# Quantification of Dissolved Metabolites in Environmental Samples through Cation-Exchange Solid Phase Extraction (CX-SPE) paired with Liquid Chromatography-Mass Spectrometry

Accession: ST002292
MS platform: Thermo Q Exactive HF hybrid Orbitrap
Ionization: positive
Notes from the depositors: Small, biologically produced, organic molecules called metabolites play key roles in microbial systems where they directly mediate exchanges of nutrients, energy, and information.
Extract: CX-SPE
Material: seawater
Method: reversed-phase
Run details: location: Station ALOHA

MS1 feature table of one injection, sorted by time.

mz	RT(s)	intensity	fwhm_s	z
264.890	40	1.8e5	2	-
432.694	40	1.7e5	2	-
241.924	40	1.7e5	2	-
299.882	40	1.5e5	2	-
318.774	40	1.2e5	1	-
434.691	40	1.2e5	1	-
323.890	40	1.2e5	2	-
388.789	40	1.2e5	2	-
376.732	40	1.2e5	1	-
200.877	40	1.0e5	2	-
289.960	40	9.8e4	3	-
490.653	40	9.8e4	1	-
198.957	40	9.7e4	3	-
334.824	40	9.0e4	1	-
260.815	40	9.0e4	1	-
359.838	40	8.7e4	1	-
126.944	40	8.5e4	2	-
272.795	40	8.3e4	1	-
328.820	40	8.3e4	1	-
270.861	40	8.1e4	2	-
398.752	40	8.0e4	2	-
225.976	40	7.7e4	2	-
161.983	40	7.5e4	1	-
326.823	40	7.2e4	1	-
154.967	40	7.1e4	3	-
206.931	40	3.9e5	2	-
266.850	40	3.2e5	2	-
264.853	40	3.0e5	2	-
332.840	40	2.1e5	1	-
324.808	40	1.9e5	2	-
148.926	40	1.7e5	2	-
207.973	40	1.5e5	2	-
282.900	40	1.3e5	2	-
382.767	40	1.3e5	2	-
322.811	40	1.3e5	2	-
265.931	40	1.3e5	2	-
177.061	40	1.2e5	2	-
268.865	40	1.2e5	2	-
231.970	40	1.0e5	1	-
336.852	40	9.5e4	2	-
